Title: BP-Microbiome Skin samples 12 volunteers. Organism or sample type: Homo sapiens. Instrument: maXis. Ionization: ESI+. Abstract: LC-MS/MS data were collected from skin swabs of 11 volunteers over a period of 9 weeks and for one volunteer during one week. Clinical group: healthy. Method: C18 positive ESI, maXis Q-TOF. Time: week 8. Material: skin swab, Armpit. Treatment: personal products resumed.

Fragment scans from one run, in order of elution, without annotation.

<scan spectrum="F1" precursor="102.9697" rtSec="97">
<mzs>84.957 88.023 97.028 97.866</mzs>
<intensities>87 95 100 32</intensities>
</scan>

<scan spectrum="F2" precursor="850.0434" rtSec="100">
<mzs>319.922 339.949 359.962 460.989 500.976 523.947 544.944 583.985 587.726 633.875 676.846 689.388 722.898 741.330 788.089 807.988 808.999 847.949</mzs>
<intensities>19 25 23 29 23 27 30 25 17 18 20 19 29 29 20 100 45 18</intensities>
</scan>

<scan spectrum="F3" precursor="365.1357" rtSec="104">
<mzs>107.025 129.968 132.005 217.067 250.866 277.038 277.872 307.160 340.892 341.219 363.175 363.300 365.131</mzs>
<intensities>5 66 11 39 51 41 35 40 42 28 35 40 100</intensities>
</scan>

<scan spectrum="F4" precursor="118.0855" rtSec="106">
<mzs>99.960 118.087</mzs>
<intensities>42 100</intensities>
</scan>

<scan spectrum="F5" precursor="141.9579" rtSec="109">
<mzs>95.084 97.066 99.081 102.029 106.963 107.082 113.094 113.966 117.967 125.059 125.096</mzs>
<intensities>69 70 69 77 78 49 73 64 19 100 74</intensities>
</scan>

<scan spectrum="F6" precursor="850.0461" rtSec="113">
<mzs>247.934 272.917 349.011 440.041 456.939 566.907 612.881 655.955 686.651 693.989 720.959 791.828 802.852 806.930 808.002 808.991 836.078 850.039</mzs>
<intensities>28 25 29 19 18 22 23 26 20 19 21 28 20 27 100 52 23 23</intensities>
</scan>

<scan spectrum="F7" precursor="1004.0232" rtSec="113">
<mzs>181.084 321.960 398.824 493.026 510.278 547.867 686.692 842.586 870.921 898.718 900.728 901.271 915.308 926.504 943.987 945.002 956.458 959.775</mzs>
<intensities>43 40 21 21 38 40 32 43 30 32 46 20 47 31 100 31 21 48</intensities>
</scan>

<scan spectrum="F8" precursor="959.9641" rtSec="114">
<mzs>223.897 231.126 463.044 470.884 535.160 547.095 589.149 706.789 718.698 774.255 812.014 822.032 825.975 859.012 873.334 875.480 958.006 959.973</mzs>
<intensities>23 35 23 30 36 27 26 25 34 38 25 43 33 38 24 33 54 100</intensities>
</scan>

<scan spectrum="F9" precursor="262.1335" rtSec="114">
<mzs>177.038 193.908 230.184 262.131</mzs>
<intensities>75 10 64 100</intensities>
</scan>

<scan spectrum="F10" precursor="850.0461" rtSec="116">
<mzs>307.941 380.031 381.956 439.991 452.928 469.974 484.732 523.943 560.973 563.981 675.972 709.714 712.768 752.075 808.004 808.998 847.949 850.041</mzs>
<intensities>44 38 34 31 59 56 47 32 36 34 64 38 41 36 100 41 37 56</intensities>
</scan>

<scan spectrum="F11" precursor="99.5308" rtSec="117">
<mzs>80.992 88.026</mzs>
<intensities>100 100</intensities>
</scan>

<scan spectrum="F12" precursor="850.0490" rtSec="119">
<mzs>167.938 305.973 315.946 429.966 450.773 461.980 563.943 563.981 564.963 584.987 655.969 675.967 696.725 771.028 782.958 808.003 809.026 809.286</mzs>
<intensities>25 23 17 19 16 32 23 24 22 22 30 29 26 22 20 100 14 26</intensities>
</scan>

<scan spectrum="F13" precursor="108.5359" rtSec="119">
<mzs>89.502 91.055 97.114 97.514 98.511 98.725 100.121</mzs>
<intensities>31 38 12 34 100 9 18</intensities>
</scan>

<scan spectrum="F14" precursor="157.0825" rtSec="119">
<mzs>95.084 99.026 126.017 139.093 139.978 152.144 157.082</mzs>
<intensities>33 32 44 38 31 45 100</intensities>
</scan>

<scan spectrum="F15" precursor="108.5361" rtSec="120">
<mzs>86.009 87.003 88.008 99.010</mzs>
<intensities>80 100 59 74</intensities>
</scan>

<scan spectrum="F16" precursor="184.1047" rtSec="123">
<mzs>93.069 97.968 125.064 131.974 141.091 141.958 149.061 151.080 159.970 164.060 165.095 167.071 167.997 168.067 171.978 174.049</mzs>
<intensities>60 100 66 82 39 35 51 51 91 30 34 44 14 47 27 49</intensities>
</scan>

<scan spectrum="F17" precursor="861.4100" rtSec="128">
<mzs>166.024 183.039 223.053 245.044 249.012 268.097 272.061 286.097 297.139 310.100 373.093 407.032 415.125 450.169 451.182 501.191 587.255 587.755</mzs>
<intensities>20 17 26 20 21 19 20 23 18 18 29 17 26 30 20 29 100 19</intensities>
</scan>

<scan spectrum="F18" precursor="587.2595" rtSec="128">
<mzs>97.990 166.024 201.051 203.032 236.045 260.077 268.100 269.078 313.109 345.093 394.019 399.929 401.138 416.120 450.689 459.170 544.967 587.257</mzs>
<intensities>24 28 85 31 27 34 43 25 72 29 25 26 27 25 26 27 26 100</intensities>
</scan>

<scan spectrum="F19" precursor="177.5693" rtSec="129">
<mzs>99.125 111.096 113.962 140.956 143.145 157.072 158.959 161.059 166.064 175.068 175.165 175.792</mzs>
<intensities>24 36 30 21 4 61 44 31 100 54 46 4</intensities>
</scan>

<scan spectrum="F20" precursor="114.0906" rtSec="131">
<mzs>97.063 114.093</mzs>
<intensities>39 100</intensities>
</scan>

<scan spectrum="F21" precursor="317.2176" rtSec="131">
<mzs>84.078 127.086 128.130 142.120 149.058 171.996 172.108 189.134 215.113 216.113 227.202 231.044 266.155 275.191 282.176 285.210 299.207 317.218</mzs>
<intensities>24 23 23 26 38 33 32 46 40 28 26 25 24 20 47 27 20 100</intensities>
</scan>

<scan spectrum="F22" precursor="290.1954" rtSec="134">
<mzs>97.099 123.058 140.044 192.053 207.066 213.979 221.050 221.121 227.046 249.998 254.139 271.893 273.239 290.195</mzs>
<intensities>31 15 19 3 23 33 31 14 23 20 8 18 19 100</intensities>
</scan>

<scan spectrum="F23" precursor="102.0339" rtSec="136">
<mzs>79.018 79.078 88.021 88.116 97.032</mzs>
<intensities>33 28 100 26 52</intensities>
</scan>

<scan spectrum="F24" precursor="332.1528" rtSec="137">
<mzs>107.076 137.054 149.058 149.085 149.119 167.065 172.106 198.089 203.151 221.083 227.250 250.935 283.096 302.938 306.909 311.078 320.328 330.194</mzs>
<intensities>20 24 100 20 4 21 22 20 18 15 2 23 24 17 19 17 2 16</intensities>
</scan>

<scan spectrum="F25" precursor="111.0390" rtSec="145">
<mzs>87.005 87.026 87.115 88.021 92.944 96.007 97.007 97.030 99.014 99.087 100.029 102.033</mzs>
<intensities>42 7 19 100 25 52 23 46 41 41 45 48</intensities>
</scan>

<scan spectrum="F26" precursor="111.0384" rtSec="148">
<mzs>87.003 96.007 97.030 99.008 100.010</mzs>
<intensities>100 32 30 27 28</intensities>
</scan>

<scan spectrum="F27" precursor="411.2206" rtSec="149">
<mzs>89.059 111.047 125.057 129.059 129.104 133.084 149.058 149.083 155.074 177.115 216.180 225.115 231.204 261.173 287.147 347.916 409.172 411.223</mzs>
<intensities>29 27 26 23 40 25 28 31 59 25 26 34 33 30 31 31 69 100</intensities>
</scan>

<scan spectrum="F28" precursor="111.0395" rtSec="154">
<mzs>79.019 83.088 87.002 94.867 96.007 97.031 99.010 100.002</mzs>
<intensities>43 49 57 49 100 52 84 15</intensities>
</scan>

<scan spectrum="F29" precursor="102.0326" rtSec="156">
<mzs>84.959 88.024 97.024</mzs>
<intensities>100 79 72</intensities>
</scan>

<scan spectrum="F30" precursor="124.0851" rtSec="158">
<mzs>97.007 124.085</mzs>
<intensities>100 97</intensities>
</scan>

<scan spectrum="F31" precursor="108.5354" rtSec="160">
<mzs>84.000 86.966 98.510</mzs>
<intensities>53 60 100</intensities>
</scan>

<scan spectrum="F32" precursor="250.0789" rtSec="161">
<mzs>98.973 133.046 139.983 147.850 149.131 205.054 231.934 233.177 235.148</mzs>
<intensities>63 49 74 79 71 62 100 42 78</intensities>
</scan>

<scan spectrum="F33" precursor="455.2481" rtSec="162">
<mzs>87.042 117.057 131.074 133.085 157.831 175.089 195.120 233.067 245.169 275.066 287.127 301.059 305.164 339.122 346.831 408.028 449.150 455.246</mzs>
<intensities>33 42 53 43 51 45 41 33 29 40 36 47 36 31 41 36 38 100</intensities>
</scan>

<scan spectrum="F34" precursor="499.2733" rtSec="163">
<mzs>89.058 99.046 111.046 129.057 133.086 151.095 155.069 163.081 177.022 199.101 221.160 261.129 287.145 305.161 349.182 357.057 392.848 499.272</mzs>
<intensities>19 23 19 14 17 12 23 13 13 14 18 12 13 17 23 12 12 100</intensities>
</scan>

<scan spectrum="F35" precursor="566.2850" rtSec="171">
<mzs>133.087 145.088 153.087 217.116 219.107 240.926 242.062 279.123 308.112 310.093 325.020 352.130 417.003 451.245 498.865 530.095 563.129 566.290</mzs>
<intensities>23 21 26 21 20 39 26 20 23 21 25 27 19 24 20 22 27 100</intensities>
</scan>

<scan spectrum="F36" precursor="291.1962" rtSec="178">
<mzs>89.058 91.053 116.019 133.092 143.067 157.100 177.115 181.048 201.091 203.148 218.880 219.013 233.070 249.034 251.074 258.115 270.054 285.166</mzs>
<intensities>34 52 32 37 36 37 38 55 37 33 33 33 39 46 34 32 100 43</intensities>
</scan>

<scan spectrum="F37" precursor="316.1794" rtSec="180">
<mzs>89.059 131.070 144.078 149.061 166.091 175.096 177.111 177.128 190.052 206.088 219.120 225.014 279.192 293.144 297.235 299.278 307.178 316.180</mzs>
<intensities>92 46 100 50 44 68 70 42 49 44 44 42 42 42 46 49 70 44</intensities>
</scan>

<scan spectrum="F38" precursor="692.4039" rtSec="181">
<mzs>89.058 118.081 133.089 140.079 161.062 177.112 261.135 263.022 274.140 286.114 292.117 297.109 300.101 331.170 540.337 585.410 600.080 692.413</mzs>
<intensities>35 34 72 38 35 63 36 41 39 33 36 39 31 30 40 38 38 100</intensities>
</scan>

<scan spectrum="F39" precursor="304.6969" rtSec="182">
<mzs>89.062 90.060 133.086 155.099 169.042 173.101 177.111 178.119 179.091 199.123 220.988 238.076 247.083 270.172 288.986 296.185 296.686 303.042</mzs>
<intensities>40 21 100 20 22 21 29 27 19 60 22 24 21 23 20 36 20 26</intensities>
</scan>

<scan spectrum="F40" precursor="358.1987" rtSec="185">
<mzs>89.059 90.882 111.043 133.085 163.076 193.090 208.106 218.114 230.114 242.140 252.134 274.156 296.150 305.163 339.196 347.169 349.184 349.223</mzs>
<intensities>33 26 21 59 35 24 33 42 61 23 30 21 33 27 29 29 100 23</intensities>
</scan>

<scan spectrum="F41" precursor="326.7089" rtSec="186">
<mzs>80.056 89.061 102.068 124.079 133.086 146.090 155.100 157.143 169.003 177.111 178.113 199.129 208.128 221.135 243.153 296.691 318.193 318.696</mzs>
<intensities>33 76 39 23 100 23 43 25 21 68 28 25 22 51 20 31 87 42</intensities>
</scan>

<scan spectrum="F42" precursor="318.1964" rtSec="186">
<mzs>80.054 89.059 102.066 111.075 113.038 133.087 155.098 156.108 164.103 168.113 177.112 184.103 199.123 221.140 222.142 279.048 295.107 318.201</mzs>
<intensities>20 38 43 30 21 100 33 26 25 21 48 30 21 26 22 24 27 20</intensities>
</scan>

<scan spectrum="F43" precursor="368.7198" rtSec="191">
<mzs>100.050 120.046 132.840 133.086 148.038 156.076 157.080 173.085 175.098 177.110 191.141 237.152 241.140 285.160 308.185 338.178 360.717 367.201</mzs>
<intensities>62 41 56 100 44 52 48 41 41 37 68 40 43 38 48 42 47 60</intensities>
</scan>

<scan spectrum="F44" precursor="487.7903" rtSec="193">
<mzs>89.057 102.066 121.101 133.086 133.103 151.094 155.099 175.095 250.142 281.166 306.175 426.260 435.246 448.248 479.272 479.782 480.278 481.272</mzs>
<intensities>50 32 34 100 30 72 33 42 48 33 34 32 36 31 93 36 53 30</intensities>
</scan>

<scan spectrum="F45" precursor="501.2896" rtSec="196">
<mzs>89.060 109.062 133.086 140.852 155.070 175.093 177.111 178.115 184.106 195.151 199.095 201.110 230.139 243.127 250.139 316.179 486.773 498.250</mzs>
<intensities>60 25 100 28 54 39 75 38 29 25 27 26 24 46 24 45 26 33</intensities>
</scan>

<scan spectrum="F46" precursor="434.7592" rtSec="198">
<mzs>89.059 99.043 100.054 122.063 133.086 177.111 188.098 219.122 241.130 263.151 285.160 307.170 329.184 371.218 403.210 426.246 426.748 427.249</mzs>
<intensities>59 27 32 25 100 55 40 52 21 34 33 30 25 21 22 61 45 25</intensities>
</scan>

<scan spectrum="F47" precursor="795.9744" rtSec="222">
<mzs>89.057 129.053 131.083 133.086 157.085 177.112 178.114 195.117 217.087 239.153 269.114 283.169 382.131 434.761 505.395 787.463 788.001 795.978</mzs>
<intensities>36 30 24 100 45 26 26 26 29 30 27 24 25 31 26 40 29 44</intensities>
</scan>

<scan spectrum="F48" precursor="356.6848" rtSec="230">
<mzs>85.028 99.044 104.107 109.102 116.010 145.051 149.133 181.127 184.075 184.109 195.176 209.116 247.074 258.109 260.167 277.077 295.788 356.687</mzs>
<intensities>39 31 53 26 27 27 30 27 32 29 37 30 27 29 32 27 26 100</intensities>
</scan>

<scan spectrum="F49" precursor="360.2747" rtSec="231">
<mzs>85.026 95.051 105.035 120.048 163.075 163.152 164.078 265.089 265.164 277.117 283.186 288.959 306.182 313.206 323.186 326.175 327.210 360.273</mzs>
<intensities>21 14 12 12 25 22 14 12 12 12 14 13 12 16 14 12 12 100</intensities>
</scan>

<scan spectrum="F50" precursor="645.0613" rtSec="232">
<mzs>87.045 102.066 133.086 177.112 316.175 371.226 460.980 471.907 573.395 601.098 627.346 628.053 630.377 633.930 637.338 639.347 641.405 642.014</mzs>
<intensities>47 54 100 46 47 56 47 54 48 45 52 54 47 48 58 46 49 56</intensities>
</scan>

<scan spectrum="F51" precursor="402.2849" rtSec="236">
<mzs>161.063 181.158 186.086 197.113 199.170 205.079 214.139 223.163 227.130 257.908 262.062 318.126 323.084 329.151 351.146 359.242 377.814 378.104</mzs>
<intensities>69 64 72 75 100 66 94 66 63 81 69 72 75 87 75 66 64 82</intensities>
</scan>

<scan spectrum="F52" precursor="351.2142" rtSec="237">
<mzs>121.103 123.042 228.213 233.125 237.118 241.163 255.206 277.140 292.154 306.081 312.327 332.996 333.206 335.118 347.798 349.193 351.211</mzs>
<intensities>21 17 20 19 21 21 22 15 20 17 17 11 14 15 15 19 100</intensities>
</scan>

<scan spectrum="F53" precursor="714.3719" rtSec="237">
<mzs>89.036 89.057 104.107 137.068 155.071 209.116 231.074 236.139 280.103 388.060 417.157 428.080 464.654 548.290 617.066 700.371 712.398 714.373</mzs>
<intensities>19 21 40 22 23 26 18 21 20 22 24 19 21 20 20 28 21 100</intensities>
</scan>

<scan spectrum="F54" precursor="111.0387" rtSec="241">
<mzs>79.020 87.002 88.023 88.084 91.024 96.012 97.026 99.010 102.034 106.017</mzs>
<intensities>84 86 92 21 89 67 84 88 100 86</intensities>
</scan>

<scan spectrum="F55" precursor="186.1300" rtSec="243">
<mzs>99.069 119.959 121.066 127.097 154.070 156.150 163.111 165.842 167.143 168.113 181.134</mzs>
<intensities>33 28 22 10 31 4 100 16 41 34 55</intensities>
</scan>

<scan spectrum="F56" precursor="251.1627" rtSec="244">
<mzs>103.914 121.098 133.103 142.094 144.172 158.927 175.057 194.102 201.122 215.068 233.159 251.167</mzs>
<intensities>14 13 38 41 30 23 35 17 38 37 30 100</intensities>
</scan>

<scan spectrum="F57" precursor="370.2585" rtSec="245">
<mzs>158.156 162.024 167.063 181.163 182.169 184.072 203.060 209.141 249.143 264.953 272.280 278.213 281.163 352.246 353.198 368.212 368.246 370.253</mzs>
<intensities>39 45 44 57 38 55 38 36 34 34 40 37 36 38 35 38 34 100</intensities>
</scan>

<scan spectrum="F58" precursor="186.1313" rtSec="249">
<mzs>92.990 125.979 127.090 152.093 163.112 167.141 170.132 175.044</mzs>
<intensities>35 35 26 19 100 34 28 23</intensities>
</scan>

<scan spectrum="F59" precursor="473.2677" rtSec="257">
<mzs>142.941 148.862 164.922 166.914 175.152 261.107 297.098 297.935 309.152 347.171 347.212 358.150 376.104 386.440 417.287 444.192 471.151 471.287</mzs>
<intensities>41 52 39 44 44 80 54 40 46 42 42 52 42 52 48 50 46 100</intensities>
</scan>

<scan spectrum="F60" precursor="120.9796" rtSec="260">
<mzs>84.958 88.024 92.877 102.034 110.067</mzs>
<intensities>83 100 37 48 67</intensities>
</scan>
